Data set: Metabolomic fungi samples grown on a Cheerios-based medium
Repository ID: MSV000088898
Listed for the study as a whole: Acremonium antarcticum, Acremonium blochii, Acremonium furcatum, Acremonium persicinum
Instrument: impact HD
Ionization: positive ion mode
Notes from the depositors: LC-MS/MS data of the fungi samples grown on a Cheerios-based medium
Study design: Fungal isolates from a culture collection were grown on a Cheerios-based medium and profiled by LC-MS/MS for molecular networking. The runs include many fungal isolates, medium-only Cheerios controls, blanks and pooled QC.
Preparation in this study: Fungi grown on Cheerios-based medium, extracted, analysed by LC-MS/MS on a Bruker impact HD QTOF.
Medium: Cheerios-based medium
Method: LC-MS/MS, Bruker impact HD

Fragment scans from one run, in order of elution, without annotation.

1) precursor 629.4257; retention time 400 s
# peak_mz|Height
161.0590|23
175.0752|24
203.0696|61
221.0803|34
231.0645|10
249.0759|20
249.1480|23
263.1270|9
277.1430|100
278.1466|19
305.1385|38
323.1492|9
351.2166|17
379.2125|29

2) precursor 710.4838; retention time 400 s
# peak_mz|Height
256.1334|47
260.0924|33
284.1287|100
286.1446|23
302.1398|51
330.1341|61
348.1436|30
358.2018|95
359.2041|30
374.1246|61
376.1384|64
386.1960|82
460.2680|36
591.3684|25

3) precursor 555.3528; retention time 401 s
# peak_mz|Height
123.0407|95
123.0793|30
137.0574|43
181.0832|51
193.0852|45
195.0994|29
203.0706|63
221.0821|31
237.1091|28
249.1492|27
277.1430|69
313.1649|35
336.2150|57
338.2322|100

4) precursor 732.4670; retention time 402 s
# peak_mz|Height
123.0417|1
181.0827|1
209.0782|1
237.1072|1
255.1194|1
279.1604|1
329.1573|1
369.1901|1
602.3281|2
674.3899|2
676.4023|7
677.4103|1
730.4495|24
732.4662|100

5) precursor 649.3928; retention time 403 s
# peak_mz|Height
123.0433|37
181.0838|42
195.1000|35
197.0786|21
209.0797|26
211.0910|23
237.1083|34
255.1211|30
277.1400|30
329.1548|45
344.1447|25
646.4338|70
647.4355|47
649.3929|100

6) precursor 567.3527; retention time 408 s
# peak_mz|Height
123.0403|34
187.0754|24
202.1220|31
215.0696|19
220.1329|15
237.1080|16
248.1277|100
249.1309|18
266.1383|52
289.1411|19
317.1402|15
338.3435|15
460.2680|16
512.3683|15

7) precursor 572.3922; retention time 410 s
# peak_mz|Height
123.0405|14
123.1165|11
137.0573|9
181.0835|13
202.1213|11
248.1285|20
255.1203|10
266.1388|22
329.1572|8
400.2457|19
460.2640|21
500.4478|9
512.3745|13
572.3925|100

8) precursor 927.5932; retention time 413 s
# peak_mz|Height
151.0716|2
219.1237|6
266.1489|3
279.1563|5
347.2043|2
360.2142|2
407.2408|14
408.2435|4
501.2247|3
616.3824|14
617.3864|6
663.4124|5
664.4126|2
927.5925|100

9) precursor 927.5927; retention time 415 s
# peak_mz|Height
151.0708|3
219.1230|4
266.1502|7
279.1550|6
360.2135|3
407.2409|23
408.2443|4
502.2216|3
616.3796|13
617.3908|5
663.4072|9
705.4326|4
706.4374|6
927.5927|100

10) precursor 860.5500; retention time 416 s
# peak_mz|Height
804.4864|3
805.4900|1
858.5347|8
860.5502|100

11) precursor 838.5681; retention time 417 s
# peak_mz|Height
338.1390|19
356.1493|34
374.1592|21
384.1443|52
402.1548|100
403.1584|24
420.1657|33
430.1506|19
440.2077|18
448.1599|45
458.2172|46
459.2197|13
504.2226|24
514.2806|32

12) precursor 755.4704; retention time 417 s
# peak_mz|Height
137.0560|2
184.0738|2
257.0790|2
273.0740|2
319.0830|3
343.1156|11
344.1233|2
357.1339|2
375.1461|2
403.2128|2
431.2088|2
699.4072|3
753.4546|3
755.4705|100

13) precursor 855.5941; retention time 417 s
# peak_mz|Height
356.1490|23
384.1454|44
402.1554|100
403.1574|25
420.1641|32
430.1502|30
440.2081|21
448.1596|74
458.2175|51
504.2234|46
514.2793|42
634.3605|32
802.4713|27
804.4888|64

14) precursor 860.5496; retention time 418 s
# peak_mz|Height
802.4719|1
804.4853|3
805.4921|1
858.5343|35
860.5498|100

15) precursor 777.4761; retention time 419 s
# peak_mz|Height
303.0872|2
321.0974|5
339.1078|3
359.1487|2
367.1032|3
377.1581|3
423.1636|2
433.2221|3
721.4143|5
723.4282|10
724.4340|3
774.5152|4
775.5151|4
777.4766|100

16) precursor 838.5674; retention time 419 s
# peak_mz|Height
310.1440|31
338.1387|100
356.1488|57
374.1615|34
384.1438|69
402.1536|94
412.2115|47
420.1684|40
440.2057|42
448.1611|39
458.2162|87
486.2858|56
514.2803|76
588.3531|33

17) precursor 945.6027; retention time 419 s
# peak_mz|Height
123.0412|1
197.0772|1
219.1235|1
237.1084|1
239.1293|1
266.1463|1
407.2436|1
650.3730|1
706.4322|1
889.5215|1
941.6077|3
942.6064|6
943.6061|3
945.6022|100

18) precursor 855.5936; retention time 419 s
# peak_mz|Height
338.1376|100
356.1461|36
384.1422|37
402.1514|71
412.2122|50
440.2057|39
458.2179|97
486.2849|78
504.2209|31
514.2780|100
560.3568|40
588.3550|73
802.4716|61
804.4887|51

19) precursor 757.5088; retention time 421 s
# peak_mz|Height
257.0805|17
275.0922|10
303.0869|15
321.0965|19
331.1534|11
339.1091|10
357.1335|8
359.1493|12
367.1014|11
375.1440|8
377.1601|25
405.2234|9
433.2220|25
755.4698|100

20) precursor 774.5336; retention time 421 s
# peak_mz|Height
257.0804|38
279.1561|22
321.0997|17
331.1554|22
359.1476|20
375.1441|17
377.1599|28
405.2266|31
433.2238|36
507.2970|27
721.4149|100
722.4183|38
723.4282|30
772.5011|18

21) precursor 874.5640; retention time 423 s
# peak_mz|Height
816.4870|2
818.4987|2
872.5497|74
874.5645|100

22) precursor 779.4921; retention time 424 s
# peak_mz|Height
322.1652|1
649.3563|1
723.4291|4
724.4339|2
777.4752|8
779.4921|100

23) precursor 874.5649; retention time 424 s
# peak_mz|Height
816.4865|3
818.5021|3
872.5495|80
874.5645|100

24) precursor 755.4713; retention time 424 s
# peak_mz|Height
257.0804|5
258.0849|1
275.0908|1
303.1592|1
331.1530|3
359.1477|1
405.2284|2
433.2224|2
479.2976|1
507.2938|1
699.4094|4
700.4142|2
753.4526|2
755.4711|100

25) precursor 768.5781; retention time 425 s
# peak_mz|Height
287.0906|22
305.1019|14
315.0859|36
333.0970|69
351.1074|40
361.0927|17
371.1500|19
379.1028|39
389.1588|51
435.1650|20
445.2226|37
498.3791|15
506.3489|25
768.5789|100

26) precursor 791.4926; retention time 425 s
# peak_mz|Height
661.3555|1
735.4288|4
736.4327|2
791.4921|100

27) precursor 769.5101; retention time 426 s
# peak_mz|Height
269.0800|23
287.0913|35
305.1020|23
315.0864|61
333.0969|100
343.1541|22
351.1074|60
361.0920|23
371.1490|32
379.1024|57
389.1599|72
435.1660|26
445.2224|56
463.2337|18

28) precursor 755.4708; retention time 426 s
# peak_mz|Height
123.0419|1
137.0571|1
181.0820|1
197.0781|1
255.1192|1
311.1465|1
329.1576|2
385.1793|1
447.3212|1
625.3439|1
699.4062|4
700.4118|2
753.4555|3
755.4709|100

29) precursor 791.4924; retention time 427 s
# peak_mz|Height
661.3582|1
679.3649|1
735.4290|5
736.4316|2
737.4371|1
791.4925|100

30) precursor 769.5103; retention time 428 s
# peak_mz|Height
269.0806|48
287.0909|41
315.0850|54
333.0970|100
343.1540|42
351.1072|45
361.0909|23
371.1480|41
379.1020|50
389.1602|67
417.2270|28
445.2220|66
506.3486|28
519.2964|25

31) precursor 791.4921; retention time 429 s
# peak_mz|Height
661.3553|1
735.4290|4
736.4319|2
791.4924|100

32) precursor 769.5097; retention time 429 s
# peak_mz|Height
241.0853|28
269.0804|100
270.0844|20
287.0914|16
315.1591|23
343.1537|55
361.1648|17
371.1490|25
389.2322|14
417.2275|64
418.2308|15
445.2223|33
491.3012|27
519.2946|29

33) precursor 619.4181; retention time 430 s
# peak_mz|Height
123.0400|7
209.0789|6
255.1183|4
313.1611|6
329.1544|7
393.9705|5
455.9854|4
477.9932|6
540.0059|15
558.0197|6
563.3580|5
565.3729|6
617.4006|19
619.4191|100

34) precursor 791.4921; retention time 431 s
# peak_mz|Height
123.0410|1
209.0774|1
661.3554|1
735.4287|4
736.4316|2
737.4352|1
788.5400|1
789.5270|1
791.4919|100

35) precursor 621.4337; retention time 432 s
# peak_mz|Height
123.0403|2
169.0862|2
181.0829|3
197.0788|2
209.0802|2
211.0968|2
237.1089|3
475.9857|2
477.9868|4
540.0043|10
558.0126|3
565.3726|4
619.4178|36
621.4341|100

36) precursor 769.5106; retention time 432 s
# peak_mz|Height
123.0412|13
137.0560|8
209.0802|8
236.1483|11
237.1086|8
269.0801|17
343.1564|11
379.1051|8
417.2270|8
425.2159|7
498.3740|9
506.3453|19
766.5174|36
767.4716|100

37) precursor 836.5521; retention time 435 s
# peak_mz|Height
484.2709|6
558.3422|5
586.3353|6
632.3452|6
632.4135|6
660.4145|6
688.4066|35
689.4091|17
690.4114|5
734.4875|10
735.4878|5
762.4833|5
763.4852|4
836.5534|100

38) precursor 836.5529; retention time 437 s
# peak_mz|Height
484.2699|5
512.2637|5
558.3435|5
586.3375|10
587.3386|5
614.3321|3
632.3486|3
660.4120|6
688.4060|26
689.4088|11
734.4842|10
735.4888|5
762.4797|5
836.5531|100

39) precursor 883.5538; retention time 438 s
# peak_mz|Height
123.0398|1
149.0950|2
181.0819|1
195.0977|1
209.0767|1
251.1236|1
295.1523|1
423.3614|9
424.3667|3
827.5056|2
828.4870|1
881.5388|9
881.6335|3
883.5541|100

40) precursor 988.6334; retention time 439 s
# peak_mz|Height
181.0868|1
930.5443|1
932.5715|1
933.5717|1
986.6188|41
988.6337|100

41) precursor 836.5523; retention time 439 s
# peak_mz|Height
123.0411|12
137.0562|9
179.0662|5
195.0996|5
197.0803|5
209.0777|7
255.1209|6
329.1551|6
530.2715|5
586.3383|10
688.4016|16
689.4106|6
734.4858|7
836.5532|100

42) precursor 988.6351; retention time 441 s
# peak_mz|Height
137.0569|1
209.0771|1
239.0920|1
251.1259|1
253.1039|1
255.1165|1
266.1529|1
271.1145|1
512.2181|1
932.5690|2
985.6539|1
986.6200|11
988.6329|100

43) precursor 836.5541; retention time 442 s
# peak_mz|Height
123.0401|7
393.3152|6
410.1988|5
459.2194|5
486.2836|7
512.2625|6
586.3401|5
632.3433|5
660.4136|6
688.4048|11
689.4163|5
734.4891|6
762.4765|5
836.5541|100

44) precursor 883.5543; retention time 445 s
# peak_mz|Height
311.0908|1
329.1018|1
385.1655|2
431.1731|1
431.2415|1
459.2394|2
487.2356|2
533.3097|2
561.3056|2
635.3812|2
827.4955|3
828.4931|1
881.5349|2
883.5536|100

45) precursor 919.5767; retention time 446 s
# peak_mz|Height
863.5114|2
864.5131|1
919.5772|100

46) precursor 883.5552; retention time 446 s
# peak_mz|Height
385.1635|1
827.4952|2
828.5002|1
881.5372|2
883.5555|100

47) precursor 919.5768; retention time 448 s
# peak_mz|Height
863.5128|2
864.5157|1
919.5763|100

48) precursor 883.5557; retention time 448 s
# peak_mz|Height
123.0418|1
137.0553|1
181.0813|1
197.0778|1
209.0812|1
211.0941|1
237.1092|1
255.1216|1
309.1283|1
425.2118|1
827.4963|2
828.5022|1
881.5388|3
883.5559|100

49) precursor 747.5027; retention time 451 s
# peak_mz|Height
123.0411|1
137.0576|1
181.0840|1
197.0775|1
237.1091|1
255.1204|1
329.1578|1
385.1822|1
387.1974|1
688.5148|1
691.4420|3
692.4436|1
745.4878|11
747.5024|100

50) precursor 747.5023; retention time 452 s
# peak_mz|Height
137.0577|1
181.0837|1
197.0779|1
209.0778|1
255.1183|1
329.1573|1
385.1843|1
387.2007|1
688.5144|1
691.4412|3
692.4443|1
745.4855|12
745.5950|1
747.5021|100

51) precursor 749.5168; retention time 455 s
# peak_mz|Height
122.0957|1
691.4419|3
692.4461|2
693.4529|4
694.4617|1
746.4913|3
747.5021|70
749.5175|100

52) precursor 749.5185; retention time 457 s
# peak_mz|Height
123.0402|1
137.0568|1
251.0911|2
255.1216|1
329.1556|1
385.1852|1
387.2004|1
691.4356|1
693.4517|3
694.4572|2
695.4601|1
747.3808|1
747.5034|26
749.5177|100

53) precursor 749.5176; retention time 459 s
# peak_mz|Height
123.0400|1
137.0540|1
251.0910|5
252.0945|1
253.1033|1
255.1208|1
269.1008|3
329.1503|1
687.4857|2
688.5112|1
693.4529|4
694.4552|1
747.5019|27
749.5182|100

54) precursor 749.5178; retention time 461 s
# peak_mz|Height
123.0399|3
205.0859|3
223.0956|2
233.0790|4
251.0918|9
255.1185|3
269.1018|12
385.1818|2
575.3540|3
687.4817|6
688.4880|3
693.4577|3
747.5023|49
749.5181|100

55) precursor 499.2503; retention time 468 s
# peak_mz|Height
121.0589|31
122.0955|100
123.0401|95
123.0990|32
137.0571|37
177.0886|31
181.0829|75
195.0972|42
209.0782|30
223.0923|37
237.1096|74
251.1253|43
255.1190|69
295.1488|46

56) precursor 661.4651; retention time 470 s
# peak_mz|Height
123.0409|11
137.0569|10
179.0684|7
207.0656|12
225.0760|46
255.1194|7
313.1613|8
329.1587|18
489.3155|8
549.3412|12
601.4432|8
658.5022|29
659.5053|21
661.4656|100

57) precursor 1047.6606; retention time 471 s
# peak_mz|Height
123.0417|1
195.1002|1
197.0801|1
221.1222|1
253.1038|2
255.1192|1
263.1272|1
269.1388|1
295.1517|1
397.1792|1
991.6009|2
992.6157|1
1045.7129|1
1047.6605|100

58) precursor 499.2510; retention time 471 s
# peak_mz|Height
122.0962|89
123.0411|99
137.0566|61
165.0523|54
179.0670|60
181.0837|93
183.0616|52
197.0799|55
221.1176|67
223.0942|48
237.1101|100
253.1055|55
255.1183|96
295.1523|57

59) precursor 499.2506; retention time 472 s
# peak_mz|Height
122.0945|51
123.0408|100
179.1039|29
181.0837|99
195.0996|35
209.0780|45
223.0947|43
251.1248|43
253.1058|34
255.1171|50
267.1196|34
295.1515|30
369.1861|36
499.2495|30

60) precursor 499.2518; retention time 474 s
# peak_mz|Height
121.0632|30
122.0943|25
123.0405|100
137.0559|34
181.0831|59
183.0637|25
193.0835|25
195.1003|45
197.0775|25
209.0812|39
223.0939|29
237.1094|34
255.1203|40
499.2495|27

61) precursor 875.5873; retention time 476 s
# peak_mz|Height
122.0956|1
123.0405|2
137.0574|1
197.0786|1
211.0929|1
237.1104|1
255.1165|2
367.1758|1
385.1872|1
441.2093|1
459.2219|1
819.5278|2
873.5733|13
875.5862|100

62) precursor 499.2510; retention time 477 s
# peak_mz|Height
121.0627|37
122.0955|52
123.0405|100
137.0579|54
179.0669|33
181.0820|80
193.0841|41
195.0980|49
197.0781|39
209.0798|49
223.0948|46
235.1299|32
237.1082|61
255.1197|51

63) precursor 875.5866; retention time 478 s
# peak_mz|Height
123.0418|3
137.0573|2
181.0832|2
195.0988|1
197.0771|2
209.0800|1
255.1220|1
325.1556|1
387.1989|2
403.1965|2
443.2288|2
819.5165|1
873.5705|9
875.5866|100

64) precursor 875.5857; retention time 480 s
# peak_mz|Height
123.0401|2
137.0557|2
179.0687|1
181.0827|1
195.0989|2
197.0783|1
293.1381|1
295.1559|1
341.1559|1
443.2279|2
487.2180|1
819.5281|2
873.5661|6
875.5867|100

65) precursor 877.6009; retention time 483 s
# peak_mz|Height
123.0389|1
137.0563|2
181.0844|1
195.0986|2
197.0795|2
207.0987|1
209.0776|1
255.1199|1
295.1199|1
295.1481|2
399.2026|1
874.5764|1
875.5863|34
877.6000|100

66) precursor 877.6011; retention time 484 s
# peak_mz|Height
137.0570|1
181.0822|1
195.0984|2
197.0785|1
209.0791|2
255.1185|2
269.1337|2
403.1920|1
459.2194|2
821.5316|2
822.5424|2
875.4550|2
875.5867|21
877.6003|100

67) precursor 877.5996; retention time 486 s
# peak_mz|Height
123.0393|3
137.0554|2
181.0832|2
195.0978|3
197.0776|3
209.0792|2
225.0750|2
237.1096|2
255.1179|3
267.1168|2
309.1696|2
459.2209|2
875.5844|28
877.6000|100

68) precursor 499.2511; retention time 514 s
# peak_mz|Height
121.0613|39
122.0958|44
123.0424|100
137.0570|36
181.0823|63
193.0837|38
195.0977|53
197.0764|43
237.1094|55
251.0908|30
251.1256|35
255.1185|44
267.1170|28
295.1530|36

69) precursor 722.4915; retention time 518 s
# peak_mz|Height
439.2049|4
495.2656|25
496.2689|8
551.3279|29
552.3313|11
607.3906|26
608.3959|11
609.3975|2
663.4529|17
664.4568|8
685.4359|100
686.4388|20

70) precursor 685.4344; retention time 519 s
# peak_mz|Height
685.4345|100

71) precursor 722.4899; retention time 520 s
# peak_mz|Height
439.2007|3
495.2653|13
496.2674|4
551.3273|14
552.3289|4
607.3887|11
608.3927|4
663.4526|7
664.4542|3
685.4337|100
686.4374|20

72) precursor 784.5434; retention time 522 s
# peak_mz|Height
122.0956|100
123.0404|11
123.0986|11
137.0564|7
181.0826|6
197.0759|7
209.0804|8
223.0948|6
237.1087|5
255.1203|6
295.1520|5
385.1830|7
387.1890|4
425.2166|5

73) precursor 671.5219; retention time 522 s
# peak_mz|Height
123.0403|13
137.0564|12
181.0815|11
195.0993|15
197.0771|9
237.1086|11
253.1015|9
255.1201|14
313.1627|10
329.1556|18
385.1823|10
611.4999|24
612.5053|9
671.5231|100

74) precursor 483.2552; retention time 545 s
# peak_mz|Height
121.0615|37
122.0959|72
123.0406|100
137.0568|57
177.0872|37
181.0834|73
193.0844|46
195.0972|59
209.0764|70
223.0948|64
235.1303|38
237.1104|78
295.1517|66
483.2538|54

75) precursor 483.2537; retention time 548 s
# peak_mz|Height
122.0953|33
123.0408|100
137.0578|42
179.0672|34
179.1032|33
181.0834|48
195.0999|43
209.0783|56
223.0921|57
237.1094|87
253.1038|32
295.1524|73
481.2448|32
483.2572|41

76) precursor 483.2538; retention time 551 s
# peak_mz|Height
121.0610|26
123.0402|100
177.0879|33
181.0836|69
183.0627|28
193.0825|30
195.0985|54
197.0752|28
209.0775|61
223.0925|53
237.1101|61
255.1217|26
295.1494|31
351.1823|31

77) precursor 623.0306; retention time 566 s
# peak_mz|Height
295.1496|5
331.9446|8
351.9592|9
393.9692|14
395.9637|4
413.9769|8
415.9720|7
455.9892|16
475.9953|21
477.9903|36
540.0051|82
541.0076|10
558.0148|28
623.0334|100

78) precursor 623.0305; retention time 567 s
# peak_mz|Height
331.9558|9
393.9734|19
413.9752|13
415.9705|18
455.9861|11
457.9803|7
475.9919|21
477.9890|31
478.9854|5
540.0059|83
541.0103|8
558.0193|35
559.0205|5
623.0338|100

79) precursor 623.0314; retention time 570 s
# peak_mz|Height
289.9451|6
331.9539|8
351.9580|6
393.9708|19
413.9755|7
415.9715|12
455.9868|15
457.9837|4
475.9931|17
477.9889|25
540.0058|73
541.0074|11
558.0159|23
623.0320|100

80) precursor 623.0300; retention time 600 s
# peak_mz|Height
289.9423|5
351.9579|5
393.9697|14
413.9758|11
415.9696|10
455.9872|14
457.9781|5
475.9926|16
477.9875|28
478.9878|5
540.0034|81
541.0056|7
558.0141|23
623.0295|100
